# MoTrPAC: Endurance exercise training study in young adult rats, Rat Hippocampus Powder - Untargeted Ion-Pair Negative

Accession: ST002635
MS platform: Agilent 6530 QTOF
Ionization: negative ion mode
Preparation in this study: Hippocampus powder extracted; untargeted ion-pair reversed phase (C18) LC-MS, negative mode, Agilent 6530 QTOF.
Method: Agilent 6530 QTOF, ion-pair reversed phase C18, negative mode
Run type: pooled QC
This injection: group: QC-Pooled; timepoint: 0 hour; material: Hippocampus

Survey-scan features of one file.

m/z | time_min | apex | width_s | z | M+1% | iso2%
545.011 | 1.00 | 6.3e3 | 4 | - | - | -
480.985 | 1.02 | 5.2e3 | 3 | - | - | -
479.002 | 1.07 | 1.3e4 | 5 | 1 | 25 | 34
463.027 | 1.07 | 8.7e3 | 5 | - | - | -
756.969 | 1.07 | 8.2e3 | 5 | - | - | -
494.977 | 1.08 | 5.8e3 | 6 | - | - | -
927.001 | 1.10 | 1.0e4 | 9 | 1 | 29 | 36
1009.006 | 1.10 | 5.8e3 | 6 | 1 | 37 | 35
696.958 | 1.12 | 1.3e5 | 6 | 1 | 18 | 34
794.939 | 1.12 | 1.2e5 | 6 | 1 | 20 | 39
614.952 | 1.12 | 1.2e5 | 6 | 1 | 16 | 33
712.933 | 1.12 | 1.1e5 | 6 | 1 | 19 | 40
141.022 | 1.12 | 1.1e5 | 8 | 1 | 5 | -
598.978 | 1.12 | 1.1e5 | 6 | 1 | 16 | 25
778.965 | 1.12 | 9.5e4 | 6 | 1 | 21 | 33
810.913 | 1.12 | 8.7e4 | 6 | 1 | 22 | 48
876.945 | 1.12 | 8.4e4 | 6 | 1 | 21 | 40
680.984 | 1.12 | 8.1e4 | 6 | 1 | 21 | 27
892.920 | 1.12 | 8.0e4 | 6 | 1 | 27 | 52
516.971 | 1.12 | 6.6e4 | 6 | 1 | 16 | 27
974.926 | 1.12 | 6.6e4 | 6 | 1 | 30 | 51
630.927 | 1.12 | 6.5e4 | 6 | 1 | 16 | 44
418.991 | 1.12 | 6.3e4 | 6 | 1 | 13 | 15
990.900 | 1.12 | 5.9e4 | 6 | 1 | 31 | 61
728.907 | 1.12 | 5.8e4 | 6 | 1 | 17 | 42
583.003 | 1.12 | 5.3e4 | 6 | 1 | 15 | 19
434.965 | 1.12 | 5.3e4 | 6 | 1 | 14 | 25
908.894 | 1.12 | 5.2e4 | 6 | 1 | 24 | 59
1072.906 | 1.12 | 5.1e4 | 6 | 1 | 34 | 58
958.952 | 1.12 | 5.0e4 | 6 | 1 | 28 | 43
860.971 | 1.12 | 5.0e4 | 6 | 1 | 26 | 37
532.946 | 1.12 | 5.0e4 | 6 | 1 | 13 | 30
762.990 | 1.12 | 4.9e4 | 6 | 1 | 22 | 28
321.010 | 1.12 | 4.5e4 | 6 | 1 | 10 | 9
1056.932 | 1.12 | 4.4e4 | 6 | 1 | 36 | 55
826.888 | 1.12 | 3.6e4 | 6 | 1 | 20 | 58
1088.881 | 1.12 | 3.6e4 | 8 | 1 | 42 | 70
336.984 | 1.12 | 3.5e4 | 6 | 1 | 10 | 20
1154.913 | 1.12 | 3.4e4 | 6 | 1 | 47 | 62
156.997 | 1.12 | 3.3e4 | 7 | 1 | 7 | -
1170.887 | 1.12 | 3.2e4 | 8 | 1 | 50 | 73
665.009 | 1.12 | 3.1e4 | 6 | 1 | 18 | -
1006.875 | 1.12 | 3.1e4 | 6 | 1 | 31 | 70
1040.957 | 1.12 | 2.9e4 | 6 | 1 | 32 | 43
942.977 | 1.12 | 2.7e4 | 6 | 1 | 25 | 37
1138.937 | 1.12 | 2.4e4 | 6 | 1 | 40 | 55
305.035 | 1.12 | 2.3e4 | 6 | 1 | 15 | -
844.996 | 1.12 | 2.1e4 | 6 | 1 | 24 | 32
1186.862 | 1.12 | 1.9e4 | 8 | 1 | 50 | 85
924.869 | 1.12 | 1.9e4 | 6 | 1 | 23 | 69
239.003 | 1.12 | 1.9e4 | 8 | - | - | -
646.901 | 1.12 | 1.8e4 | 8 | 1 | 22 | 44
1104.856 | 1.12 | 1.8e4 | 8 | 1 | 34 | 77
223.029 | 1.12 | 1.8e4 | 6 | - | - | -
450.940 | 1.12 | 1.7e4 | 6 | - | - | -
548.921 | 1.12 | 1.4e4 | 8 | 1 | 16 | 44
352.959 | 1.12 | 1.4e4 | 6 | - | - | -
1122.960 | 1.12 | 1.3e4 | 6 | 1 | 42 | 50
59.017 | 1.12 | 1.2e4 | 12 | - | - | -
1022.850 | 1.12 | 1.1e4 | 6 | 1 | 31 | 78
387.042 | 1.12 | 1.1e4 | 6 | - | - | -
994.898 | 1.12 | 1.1e4 | 8 | 1 | 24 | -
744.882 | 1.12 | 1.1e4 | 6 | - | - | -
798.938 | 1.12 | 9.9e3 | 6 | - | - | -
896.919 | 1.12 | 9.5e3 | 8 | 1 | 25 | -
814.913 | 1.12 | 9.5e3 | 6 | 1 | 20 | -
1092.882 | 1.12 | 8.2e3 | 6 | 1 | 28 | -
912.894 | 1.12 | 8.0e3 | 8 | 1 | 24 | -
1114.908 | 1.12 | 7.9e3 | 6 | 1 | 53 | -
1106.911 | 1.12 | 7.8e3 | 6 | 1 | 52 | -
1106.985 | 1.12 | 7.8e3 | 6 | - | - | -
1130.888 | 1.12 | 6.8e3 | 5 | 1 | 59 | -
746.881 | 1.12 | 6.6e3 | 6 | - | - | -
842.863 | 1.12 | 6.6e3 | 6 | 1 | 32 | 63
1162.902 | 1.12 | 6.5e3 | 5 | 1 | 102 | 80
1010.875 | 1.12 | 6.5e3 | 6 | 1 | 26 | -
1098.932 | 1.12 | 6.1e3 | 6 | 1 | 66 | -
1024.906 | 1.12 | 5.9e3 | 6 | 1 | 63 | -
1121.895 | 1.12 | 5.8e3 | 8 | - | - | -
830.887 | 1.12 | 5.7e3 | 6 | - | - | -
1146.923 | 1.12 | 5.7e3 | 4 | 1 | 99 | 75
782.964 | 1.12 | 5.6e3 | 6 | - | - | -
1179.875 | 1.12 | 5.6e3 | 5 | - | - | -
1081.896 | 1.12 | 5.6e3 | 5 | - | - | -
732.904 | 1.12 | 5.5e3 | 8 | - | - | -
1187.921 | 1.12 | 5.4e3 | 6 | - | - | -
452.938 | 1.12 | 5.2e3 | 8 | - | - | -
1032.903 | 1.12 | 5.1e3 | 6 | 1 | 73 | -
928.868 | 1.12 | 5.1e3 | 7 | - | - | -
1195.913 | 1.12 | 5.0e3 | 7 | - | - | -
1064.920 | 1.12 | 5.0e3 | 6 | 2 | 72 | -
1190.870 | 1.12 | 5.0e3 | 6 | - | - | -
500.997 | 1.13 | 5.3e4 | 6 | 1 | 15 | 15
403.016 | 1.13 | 3.6e4 | 6 | 1 | 12 | 12
485.022 | 1.13 | 1.9e4 | 6 | 1 | 14 | 14
747.016 | 1.13 | 1.6e4 | 6 | - | - | -
1024.982 | 1.13 | 1.3e4 | 6 | 1 | 38 | -
1157.916 | 1.13 | 9.4e3 | 8 | 1 | 67 | 24
649.034 | 1.13 | 7.8e3 | 6 | - | - | -
716.932 | 1.13 | 7.7e3 | 8 | - | - | -
618.951 | 1.13 | 6.6e3 | 6 | - | - | -
700.958 | 1.13 | 6.5e3 | 8 | - | - | -
1113.912 | 1.13 | 6.5e3 | 6 | - | - | -
981.056 | 1.13 | 6.1e3 | 6 | - | - | -
1105.920 | 1.13 | 6.0e3 | 7 | - | - | -
145.062 | 1.22 | 4.0e4 | 4 | - | - | -
402.165 | 1.23 | 2.0e4 | 5 | - | - | -
214.049 | 1.23 | 1.1e4 | 9 | - | - | -
659.269 | 1.23 | 6.7e3 | 3 | - | - | -
471.152 | 1.23 | 6.3e3 | 4 | - | - | -
381.111 | 1.25 | 5.4e4 | 5 | 1 | 15 | 9
631.139 | 1.25 | 4.0e4 | 4 | - | - | -
756.154 | 1.25 | 3.9e4 | 4 | - | - | -
1138.266 | 1.25 | 1.3e4 | 4 | - | - | -
589.093 | 1.25 | 1.3e4 | 4 | - | - | -
846.195 | 1.25 | 1.1e4 | 4 | - | - | -
751.078 | 1.25 | 1.0e4 | 3 | - | - | -
721.181 | 1.25 | 1.0e4 | 4 | - | - | -
79.958 | 1.25 | 9.5e3 | 9 | - | - | -
758.152 | 1.25 | 8.7e3 | 3 | 1 | 28 | -
633.137 | 1.25 | 7.3e3 | 4 | - | - | -
499.052 | 1.27 | 4.1e4 | 4 | 1 | 20 | 23
881.167 | 1.27 | 3.3e4 | 4 | - | - | -
749.080 | 1.27 | 3.2e4 | 3 | - | - | -
624.066 | 1.27 | 2.7e4 | 4 | - | - | -
506.125 | 1.27 | 1.9e4 | 4 | - | - | -
374.036 | 1.27 | 5.4e3 | 5 | - | - | -
249.022 | 1.28 | 9.0e4 | 6 | 1 | 7 | 13
630.121 | 1.28 | 4.3e4 | 4 | - | - | -
505.107 | 1.28 | 4.1e4 | 4 | - | - | -
637.191 | 1.28 | 2.5e4 | 4 | - | - | -
892.259 | 1.28 | 2.4e4 | 3 | 1 | 79 | -
762.208 | 1.28 | 2.2e4 | 4 | - | - | -
887.220 | 1.28 | 2.0e4 | 3 | - | - | -
755.135 | 1.28 | 2.0e4 | 3 | - | - | -
761.190 | 1.28 | 1.7e4 | 3 | - | - | -
720.163 | 1.28 | 9.9e3 | 4 | - | - | -
1017.273 | 1.28 | 7.6e3 | 3 | - | - | -
1148.344 | 1.28 | 7.5e3 | 3 | - | - | -
595.147 | 1.28 | 6.4e3 | 3 | - | - | -
980.017 | 1.30 | 1.6e5 | 4 | 1 | 22 | 4
124.008 | 1.30 | 8.9e4 | 9 | 1 | 3 | 5
636.176 | 1.30 | 3.5e4 | 4 | - | - | -
511.161 | 1.30 | 3.5e4 | 5 | 1 | 18 | 10
898.314 | 1.30 | 1.8e4 | 5 | 1 | 47 | 27
1160.452 | 1.30 | 1.4e4 | 4 | 1 | 63 | 37
767.245 | 1.30 | 1.3e4 | 4 | - | - | -
643.249 | 1.30 | 1.3e4 | 5 | - | - | -
380.092 | 1.30 | 1.2e4 | 5 | - | - | -
768.262 | 1.30 | 1.1e4 | 4 | - | - | -
982.995 | 1.30 | 1.1e4 | 4 | - | - | -
1029.383 | 1.30 | 7.9e3 | 4 | 1 | 57 | -
1023.330 | 1.30 | 7.2e3 | 6 | 1 | 63 | -
339.063 | 1.30 | 5.3e3 | 6 | - | - | -
648.285 | 1.32 | 3.7e4 | 5 | 1 | 36 | 11
1045.010 | 1.32 | 3.2e4 | 4 | 1 | 31 | 9
386.147 | 1.32 | 2.5e4 | 5 | - | - | -
773.300 | 1.32 | 2.4e4 | 5 | 1 | 32 | -
517.216 | 1.32 | 2.1e4 | 5 | - | - | -
904.369 | 1.32 | 1.9e4 | 5 | - | - | -
905.384 | 1.32 | 1.7e4 | 5 | 1 | 37 | 12
255.077 | 1.32 | 1.5e4 | 5 | - | - | -
1166.508 | 1.32 | 1.3e4 | 5 | 1 | 60 | 33
387.164 | 1.32 | 1.3e4 | 7 | - | - | -
642.230 | 1.32 | 8.5e3 | 5 | - | - | -
1035.439 | 1.32 | 8.5e3 | 5 | 1 | 53 | 28
518.227 | 1.32 | 5.5e3 | 5 | - | - | -
779.355 | 1.33 | 1.4e5 | 5 | 1 | 32 | 12
1172.562 | 1.33 | 5.8e4 | 5 | 1 | 54 | 22
654.340 | 1.33 | 2.2e4 | 4 | 1 | 29 | -
1178.616 | 1.33 | 2.1e4 | 4 | 1 | 57 | 22
392.201 | 1.33 | 2.1e4 | 4 | 1 | 16 | -
785.409 | 1.33 | 2.0e4 | 4 | 1 | 38 | -
130.063 | 1.33 | 1.8e4 | 5 | 1 | 7 | -
523.271 | 1.33 | 1.3e4 | 4 | 1 | 22 | -
910.424 | 1.33 | 1.3e4 | 5 | 1 | 63 | 23
261.132 | 1.33 | 1.0e4 | 4 | - | - | -
88.041 | 1.33 | 1.0e4 | 5 | - | - | -
916.478 | 1.33 | 7.1e3 | 4 | 1 | 43 | -
851.401 | 1.35 | 1.0e4 | 4 | 1 | 38 | -
585.216 | 1.40 | 9.5e3 | 4 | - | - | -
265.027 | 1.40 | 5.4e3 | 3 | - | - | -
313.128 | 1.40 | 5.3e3 | 4 | - | - | -
323.078 | 1.42 | 7.9e3 | 14 | - | - | -
595.166 | 1.42 | 6.8e3 | 5 | 1 | 25 | -
726.236 | 1.42 | 6.7e3 | 4 | - | - | -
281.031 | 1.43 | 1.7e4 | 15 | 1 | 10 | -
140.012 | 1.43 | 1.4e4 | 16 | - | - | -
605.116 | 1.43 | 1.3e4 | 15 | - | - | -
736.186 | 1.43 | 1.1e4 | 5 | 1 | 18 | -
877.204 | 1.43 | 6.0e3 | 5 | 1 | 21 | -
694.139 | 1.43 | 5.0e3 | 4 | - | - | -
464.097 | 1.45 | 1.4e4 | 14 | 1 | 16 | -
788.182 | 1.52 | 6.1e3 | 11 | 1 | 27 | -
909.135 | 1.52 | 5.1e3 | 13 | - | - | -
887.154 | 1.55 | 7.3e3 | 13 | - | - | -
1028.173 | 1.55 | 5.2e3 | 12 | 1 | 33 | 14
845.107 | 1.57 | 5.6e3 | 14 | 1 | 25 | 13
444.032 | 1.60 | 5.9e3 | 17 | - | - | -
135.032 | 2.01 | 5.2e3 | 14 | - | - | -
151.027 | 2.21 | 1.4e4 | 15 | 1 | 8 | -
283.165 | 2.36 | 7.3e3 | 8 | 1 | 16 | -
380.177 | 2.36 | 6.8e3 | 10 | 1 | 12 | -
436.242 | 2.36 | 5.3e3 | 7 | - | - | -
374.157 | 2.38 | 2.8e4 | 9 | 1 | 21 | 5
396.139 | 2.38 | 1.1e4 | 11 | 1 | 24 | -
549.215 | 2.38 | 5.1e3 | 9 | 1 | 30 | -
243.062 | 2.41 | 3.1e4 | 11 | 1 | 15 | -
487.131 | 2.45 | 2.8e4 | 11 | 1 | 22 | 4
116.929 | 2.46 | 1.4e4 | 20 | - | - | -
366.999 | 3.61 | 5.9e3 | 11 | 1 | 22 | -
215.961 | 3.68 | 9.1e3 | 19 | 1 | 23 | 7
331.046 | 3.68 | 6.8e3 | 20 | 1 | 16 | -
414.127 | 3.69 | 5.1e3 | 20 | 1 | 30 | -
102.056 | 3.71 | 9.5e3 | 8 | - | - | -
201.981 | 3.71 | 5.7e3 | 17 | 1 | 22 | -
146.046 | 3.73 | 6.7e4 | 10 | 1 | 5 | 1
99.926 | 3.74 | 6.6e3 | 16 | - | - | -
115.921 | 3.74 | 6.3e3 | 18 | - | - | -
132.924 | 3.78 | 8.4e3 | 16 | - | - | -
183.971 | 3.79 | 2.2e4 | 19 | 1 | 17 | -
245.971 | 3.79 | 1.9e4 | 20 | - | - | -
132.924 | 4.28 | 1.0e4 | 9 | - | - | -
231.956 | 4.28 | 9.2e3 | 12 | 1 | 22 | 6
132.030 | 4.28 | 5.7e3 | 13 | 1 | 9 | -
115.921 | 4.29 | 1.5e4 | 9 | - | - | -
99.926 | 4.29 | 8.1e3 | 8 | - | - | -
143.976 | 4.31 | 6.4e3 | 9 | 1 | 17 | -
116.929 | 4.66 | 8.0e3 | 29 | - | - | -
158.939 | 4.74 | 6.4e3 | 51 | - | - | -
487.100 | 4.88 | 1.3e4 | 15 | 1 | 22 | -
605.036 | 4.88 | 5.3e3 | 14 | - | - | -
547.121 | 4.91 | 1.6e4 | 13 | 1 | 18 | 6
445.053 | 5.22 | 1.6e4 | 11 | 1 | 14 | -
273.039 | 5.54 | 3.9e4 | 6 | 1 | 11 | 3
980.017 | 5.67 | 4.3e5 | 4 | 1 | 23 | 4
955.972 | 5.67 | 3.0e4 | 4 | 1 | 23 | 38
175.025 | 5.67 | 2.8e4 | 8 | 1 | 7 | 2
1165.987 | 5.67 | 1.4e4 | 8 | - | - | -
1096.027 | 5.67 | 1.1e4 | 3 | - | - | -
1023.979 | 5.67 | 9.7e3 | 4 | 1 | 18 | -
805.986 | 5.67 | 6.3e3 | 6 | - | - | -
966.000 | 5.67 | 5.3e3 | 4 | - | - | -
961.993 | 5.67 | 5.2e3 | 5 | 1 | 24 | -
440.106 | 5.69 | 4.0e4 | 8 | 1 | 21 | 5
533.186 | 5.69 | 1.9e4 | 5 | 1 | 23 | 7
134.047 | 5.69 | 1.5e4 | 6 | 1 | 11 | -
173.009 | 5.69 | 7.5e3 | 11 | - | - | -
380.030 | 5.69 | 5.5e3 | 9 | 1 | 20 | 15
266.090 | 5.69 | 5.3e3 | 8 | - | - | -
586.097 | 5.71 | 1.0e4 | 6 | - | - | -
587.103 | 5.71 | 7.4e3 | 6 | 1 | 31 | 20
1087.324 | 5.71 | 6.7e3 | 6 | 1 | 41 | 20
511.027 | 5.71 | 6.0e3 | 10 | 1 | 33 | 9
493.017 | 5.74 | 7.9e3 | 10 | - | - | -
191.020 | 5.86 | 8.3e3 | 10 | 1 | 12 | -
1023.978 | 5.87 | 5.2e3 | 9 | - | - | -
308.099 | 5.89 | 1.9e4 | 6 | 1 | 18 | -
617.205 | 5.89 | 1.9e4 | 5 | 1 | 21 | 7
554.150 | 5.89 | 1.8e4 | 5 | 1 | 21 | -
500.126 | 5.89 | 1.4e4 | 5 | 1 | 23 | 5
245.043 | 5.89 | 1.3e4 | 5 | 1 | 11 | -
518.137 | 5.89 | 6.2e3 | 5 | 1 | 20 | -
298.024 | 5.92 | 5.4e3 | 5 | - | - | -
406.076 | 5.94 | 1.1e4 | 4 | - | - | -
582.068 | 5.94 | 9.2e3 | 5 | - | - | -
680.044 | 5.94 | 6.2e3 | 4 | - | - | -
194.947 | 5.96 | 6.8e4 | 5 | - | - | -
96.970 | 5.96 | 4.4e4 | 5 | - | - | -
292.923 | 5.96 | 3.2e4 | 6 | - | - | -
78.960 | 5.96 | 1.5e4 | 5 | - | - | -
586.855 | 5.96 | 6.6e3 | 5 | - | - | -
639.765 | 5.96 | 6.5e3 | 4 | - | - | -
560.141 | 5.96 | 6.3e3 | 6 | 1 | 30 | -
176.936 | 5.97 | 2.4e4 | 5 | - | - | -
390.900 | 5.97 | 2.2e4 | 6 | - | - | -
488.877 | 5.97 | 1.4e4 | 5 | - | - | -
744.760 | 6.06 | 5.5e3 | 10 | - | - | -
630.818 | 6.07 | 5.0e3 | 10 | - | - | -
957.970 | 6.09 | 7.1e3 | 24 | - | - | -
955.972 | 6.11 | 1.9e4 | 23 | - | - | -
134.895 | 6.12 | 1.4e4 | 17 | - | - | -
136.892 | 6.16 | 5.4e3 | 19 | - | - | -
519.052 | 6.24 | 2.7e4 | 12 | 1 | 14 | 6
639.011 | 6.24 | 7.4e3 | 13 | 1 | 15 | -
801.064 | 6.24 | 7.3e3 | 12 | 1 | 31 | 11
259.023 | 6.24 | 6.6e3 | 11 | - | - | -
1010.027 | 6.41 | 1.3e4 | 17 | 1 | 32 | 6
431.036 | 6.70 | 7.3e3 | 7 | 1 | 16 | -
625.032 | 6.70 | 6.3e3 | 7 | 1 | 14 | -
343.020 | 6.72 | 4.8e4 | 7 | 1 | 9 | 5
537.016 | 6.72 | 3.6e4 | 7 | 1 | 10 | 5
171.007 | 6.72 | 2.0e4 | 9 | 1 | 4 | -
709.029 | 6.72 | 1.7e4 | 6 | 1 | 20 | 7
903.025 | 6.72 | 1.3e4 | 5 | 1 | 23 | -
515.034 | 6.72 | 7.4e3 | 6 | - | - | -
828.988 | 6.72 | 7.0e3 | 7 | - | - | -
1097.019 | 6.72 | 6.2e3 | 6 | 1 | 25 | 16
925.007 | 6.72 | 5.7e3 | 7 | 1 | 26 | -
634.992 | 6.72 | 5.0e3 | 7 | - | - | -
731.011 | 6.74 | 1.1e4 | 7 | 1 | 21 | -
365.002 | 6.74 | 1.1e4 | 8 | 1 | 12 | -
558.999 | 6.74 | 8.1e3 | 8 | 1 | 14 | -
472.063 | 6.74 | 5.4e3 | 7 | 1 | 25 | -
270.932 | 6.80 | 6.3e3 | 6 | 1 | 16 | -
866.081 | 6.80 | 5.6e3 | 5 | - | - | -
694.067 | 6.80 | 5.4e3 | 4 | 1 | 23 | -
500.072 | 6.82 | 3.7e4 | 8 | 1 | 18 | 8
672.085 | 6.82 | 2.3e4 | 5 | 1 | 38 | 16
1001.150 | 6.82 | 1.2e4 | 5 | 1 | 50 | 29
598.048 | 6.82 | 6.4e3 | 8 | 1 | 20 | -
927.114 | 6.82 | 6.2e3 | 6 | 1 | 36 | 29
522.054 | 6.82 | 5.9e3 | 5 | - | - | -
845.104 | 6.82 | 5.7e3 | 5 | 1 | 32 | 24
478.090 | 6.84 | 1.3e5 | 8 | 1 | 19 | 8
807.155 | 6.84 | 5.7e4 | 7 | 1 | 28 | 16
657.123 | 6.84 | 1.5e4 | 10 | 1 | 27 | 13
829.137 | 6.84 | 1.5e4 | 7 | 1 | 34 | 26
823.122 | 6.84 | 1.1e4 | 8 | 1 | 29 | 22
566.106 | 6.84 | 8.1e3 | 8 | 1 | 28 | -
1158.200 | 6.84 | 5.6e3 | 5 | 1 | 50 | -
1152.190 | 6.84 | 5.4e3 | 7 | 1 | 51 | 44
964.207 | 6.85 | 2.5e4 | 7 | 1 | 40 | 25
651.110 | 6.85 | 2.1e4 | 9 | 1 | 27 | 18
980.171 | 6.85 | 1.3e4 | 8 | 1 | 40 | 25
733.119 | 6.85 | 1.2e4 | 10 | 1 | 27 | 18
1136.220 | 6.85 | 1.2e4 | 7 | 1 | 49 | 36
272.089 | 6.85 | 1.1e4 | 9 | 1 | 13 | -
976.162 | 6.85 | 9.2e3 | 7 | 1 | 44 | 55
404.051 | 6.85 | 6.8e3 | 13 | - | - | -
979.166 | 6.85 | 6.3e3 | 7 | - | - | -
1062.184 | 6.85 | 5.9e3 | 8 | 1 | 49 | 32
426.035 | 6.85 | 5.6e3 | 18 | 1 | 18 | -
306.077 | 6.87 | 5.4e5 | 8 | 1 | 14 | 5
613.160 | 6.87 | 2.7e5 | 6 | 1 | 25 | 13
635.142 | 6.87 | 2.1e5 | 9 | 1 | 27 | 14
958.190 | 6.87 | 2.0e4 | 7 | 1 | 39 | 24
669.080 | 6.87 | 7.8e3 | 10 | 1 | 39 | 55
942.225 | 6.87 | 7.1e3 | 7 | 1 | 50 | 29
998.145 | 6.87 | 5.6e3 | 9 | 1 | 52 | 70
328.058 | 6.90 | 1.7e4 | 14 | 1 | 21 | -
473.102 | 6.90 | 1.0e4 | 6 | 1 | 26 | 16
476.075 | 6.90 | 5.6e3 | 12 | - | - | -
418.069 | 6.92 | 1.3e4 | 9 | 1 | 20 | -
607.132 | 6.92 | 9.0e3 | 12 | 1 | 29 | 13
1076.200 | 6.92 | 6.9e3 | 8 | 1 | 46 | 36
440.051 | 6.94 | 2.5e4 | 9 | 1 | 14 | 6
769.116 | 6.94 | 1.2e4 | 9 | 1 | 31 | 21
763.100 | 6.94 | 9.9e3 | 8 | 1 | 35 | 15
881.109 | 6.95 | 7.1e3 | 8 | 1 | 31 | -
536.095 | 7.00 | 1.6e4 | 7 | 1 | 26 | 12
574.029 | 7.00 | 5.6e3 | 9 | 1 | 24 | -
558.078 | 7.00 | 5.1e3 | 7 | 1 | 26 | -
462.033 | 7.02 | 6.4e3 | 12 | - | - | -
796.077 | 7.15 | 1.5e4 | 9 | 1 | 31 | 8
969.186 | 7.15 | 5.6e3 | 10 | 1 | 37 | 25
229.012 | 7.15 | 5.1e3 | 13 | - | - | -
963.158 | 7.15 | 5.1e3 | 7 | 1 | 33 | -
774.095 | 7.17 | 7.3e4 | 7 | 1 | 28 | 8
892.121 | 7.17 | 1.3e4 | 7 | 1 | 32 | 15
834.115 | 7.17 | 9.5e3 | 9 | 1 | 35 | -
762.027 | 7.17 | 8.0e3 | 10 | 1 | 36 | 17
662.103 | 7.19 | 3.7e5 | 9 | 1 | 26 | 6
540.055 | 7.19 | 2.2e5 | 8 | 1 | 20 | 5
993.658 | 7.19 | 5.7e4 | 7 | 2 | 84 | -
760.078 | 7.19 | 4.4e4 | 9 | 1 | 27 | 11
562.036 | 7.19 | 8.3e3 | 11 | 1 | 24 | -
744.105 | 7.22 | 2.4e4 | 11 | 1 | 29 | 9
684.084 | 7.22 | 1.9e4 | 11 | 1 | 28 | 8
1004.649 | 7.22 | 1.2e4 | 8 | 2 | 82 | -
782.061 | 7.24 | 5.9e3 | 14 | 1 | 31 | -
720.052 | 7.24 | 5.2e3 | 9 | 1 | 29 | 33
644.039 | 7.25 | 7.1e3 | 11 | 1 | 20 | -
725.098 | 7.27 | 1.0e4 | 12 | 1 | 33 | 11
985.154 | 7.29 | 3.7e4 | 7 | 1 | 40 | 11
747.080 | 7.29 | 6.5e3 | 7 | 1 | 29 | -
922.131 | 7.30 | 1.7e4 | 8 | 1 | 37 | 12
1007.136 | 7.30 | 1.6e4 | 7 | 1 | 36 | 12
944.113 | 7.30 | 7.7e3 | 8 | 1 | 32 | 13
645.096 | 7.30 | 5.4e3 | 6 | 1 | 30 | -
582.074 | 7.34 | 6.2e3 | 7 | 1 | 24 | -
146.966 | 7.35 | 9.8e3 | 13 | - | - | -
519.052 | 7.74 | 7.6e3 | 7 | 1 | 21 | -
259.023 | 7.75 | 5.5e3 | 8 | - | - | -
493.027 | 7.85 | 2.4e4 | 7 | 1 | 18 | 6
583.058 | 7.85 | 1.7e4 | 8 | 1 | 24 | -
647.064 | 7.87 | 1.2e5 | 6 | 1 | 23 | 7
669.046 | 7.87 | 1.8e4 | 7 | 1 | 22 | -
323.029 | 7.87 | 1.7e4 | 7 | 1 | 20 | -
971.099 | 7.87 | 1.3e4 | 6 | 1 | 38 | 18
839.043 | 7.87 | 7.2e3 | 6 | 1 | 25 | -
515.008 | 7.87 | 6.3e3 | 7 | 1 | 26 | -
408.007 | 7.87 | 6.0e3 | 7 | 1 | 16 | -
993.081 | 7.89 | 1.2e4 | 6 | 1 | 34 | 15
1015.063 | 7.89 | 8.3e3 | 6 | 1 | 41 | 18
493.004 | 7.97 | 6.0e3 | 5 | - | - | -
708.034 | 7.97 | 5.2e3 | 4 | - | - | -
686.054 | 7.99 | 3.4e4 | 6 | 1 | 22 | 7
671.044 | 7.99 | 3.0e4 | 8 | 1 | 28 | 9
1049.094 | 7.99 | 5.3e3 | 6 | 1 | 36 | -
